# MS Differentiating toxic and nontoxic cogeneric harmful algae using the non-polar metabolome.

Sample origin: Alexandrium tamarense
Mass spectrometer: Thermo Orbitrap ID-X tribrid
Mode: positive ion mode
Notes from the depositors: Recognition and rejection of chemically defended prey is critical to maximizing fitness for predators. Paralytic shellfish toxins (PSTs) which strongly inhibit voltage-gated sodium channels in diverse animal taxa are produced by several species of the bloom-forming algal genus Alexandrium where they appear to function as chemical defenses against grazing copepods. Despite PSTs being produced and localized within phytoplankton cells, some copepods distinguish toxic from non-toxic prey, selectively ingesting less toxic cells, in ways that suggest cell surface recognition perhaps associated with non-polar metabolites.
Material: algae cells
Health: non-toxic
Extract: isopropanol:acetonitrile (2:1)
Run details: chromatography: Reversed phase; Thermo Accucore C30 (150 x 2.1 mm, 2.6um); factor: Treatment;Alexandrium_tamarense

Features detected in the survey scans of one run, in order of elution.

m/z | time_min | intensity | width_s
804.672 | 7.09 | 2.4e6 | 3
536.577 | 7.09 | 7.6e5 | 4
716.619 | 7.09 | 6.4e5 | 3
810.719 | 7.09 | 4.4e5 | 5
1099.862 | 7.09 | 4.3e5 | 3
815.674 | 7.09 | 4.0e5 | 4
989.720 | 7.09 | 3.6e5 | 4
809.627 | 7.09 | 3.1e5 | 3
893.663 | 7.11 | 2.0e6 | 3
1155.327 | 7.11 | 1.5e6 | 4
916.739 | 7.11 | 1.1e6 | 7
1169.342 | 7.11 | 4.5e5 | 3
623.682 | 7.11 | 3.5e5 | 4
1692.075 | 7.11 | 3.4e5 | 4
1442.090 | 7.11 | 3.3e5 | 3
647.559 | 7.12 | 1.7e6 | 3
958.786 | 7.12 | 1.5e6 | 4
990.797 | 7.12 | 1.2e6 | 4
972.801 | 7.12 | 1.2e6 | 3
1272.128 | 7.12 | 8.5e5 | 3
994.786 | 7.12 | 3.7e5 | 3
1268.176 | 7.12 | 3.4e5 | 2
966.755 | 7.12 | 2.7e6 | 3
1022.817 | 7.12 | 2.4e6 | 3
950.723 | 7.12 | 8.7e5 | 4
965.734 | 7.12 | 8.7e5 | 7
886.750 | 7.12 | 6.1e5 | 6
607.566 | 7.12 | 5.2e5 | 3
878.745 | 7.12 | 4.6e5 | 3
1568.248 | 7.12 | 4.5e5 | 3
1017.694 | 7.12 | 4.5e5 | 3
914.714 | 7.12 | 4.4e5 | 3
715.546 | 7.12 | 4.0e5 | 4
959.653 | 7.12 | 3.8e5 | 4
652.708 | 7.12 | 3.8e5 | 3
906.719 | 7.12 | 3.1e5 | 4
1016.770 | 7.13 | 1.3e6 | 3
565.603 | 7.13 | 4.9e5 | 4
993.694 | 7.14 | 2.0e6 | 4
1058.817 | 7.14 | 1.3e6 | 4
1072.833 | 7.14 | 8.8e5 | 4
1341.079 | 7.14 | 8.1e5 | 3
906.755 | 7.15 | 1.5e6 | 4
920.771 | 7.15 | 1.1e6 | 8
1018.865 | 7.15 | 6.5e5 | 4
948.786 | 7.15 | 6.5e5 | 3
824.677 | 7.15 | 6.3e5 | 4
834.719 | 7.15 | 5.0e5 | 7
1490.202 | 7.15 | 4.4e5 | 3
887.753 | 7.15 | 4.3e5 | 7
992.849 | 7.15 | 4.2e5 | 6
956.770 | 7.16 | 3.1e6 | 3
1096.852 | 7.16 | 2.3e6 | 3
970.786 | 7.16 | 2.0e6 | 3
874.692 | 7.16 | 1.4e6 | 3
848.677 | 7.16 | 1.2e6 | 3
849.680 | 7.16 | 1.1e6 | 3
858.719 | 7.16 | 7.1e5 | 12
936.766 | 7.16 | 6.0e5 | 6
798.661 | 7.16 | 5.6e5 | 4
786.661 | 7.16 | 5.4e5 | 3
1032.880 | 7.16 | 4.6e5 | 4
1703.319 | 7.16 | 4.3e5 | 3
928.760 | 7.16 | 3.8e5 | 4
1299.032 | 7.16 | 3.4e5 | 4
1105.860 | 7.16 | 3.3e5 | 5
1729.335 | 7.16 | 3.2e5 | 2
881.606 | 7.17 | 7.0e5 | 4
718.635 | 7.17 | 6.0e5 | 3
902.723 | 7.17 | 5.7e5 | 3
1708.275 | 7.17 | 5.7e5 | 3
945.610 | 7.17 | 4.3e5 | 4
1734.290 | 7.17 | 3.6e5 | 2
1033.803 | 7.17 | 3.2e5 | 3
942.755 | 7.17 | 3.1e5 | 4
812.677 | 7.18 | 8.7e5 | 4
862.749 | 7.18 | 8.1e5 | 4
458.420 | 7.18 | 7.8e5 | 50
436.342 | 7.18 | 6.7e5 | 41
1456.107 | 7.18 | 5.2e5 | 3
493.408 | 7.19 | 6.1e5 | 28
867.704 | 7.19 | 5.5e5 | 3
1068.349 | 7.19 | 4.2e5 | 4
301.141 | 7.20 | 3.3e5 | 10
915.727 | 7.21 | 1.9e6 | 7
969.694 | 7.21 | 1.8e6 | 3
992.770 | 7.21 | 7.1e5 | 3
1034.817 | 7.21 | 5.9e5 | 3
1048.833 | 7.21 | 5.6e5 | 3
865.689 | 7.21 | 3.6e5 | 4
1019.710 | 7.22 | 2.6e6 | 3
1229.345 | 7.22 | 1.7e6 | 4
1042.786 | 7.22 | 7.7e5 | 4
1084.833 | 7.22 | 7.4e5 | 4
1243.361 | 7.22 | 5.2e5 | 4
1041.766 | 7.22 | 3.1e5 | 3
1098.849 | 7.23 | 6.7e5 | 4
926.723 | 7.23 | 3.7e5 | 9
866.723 | 7.24 | 1.4e6 | 4
774.661 | 7.24 | 3.0e5 | 7
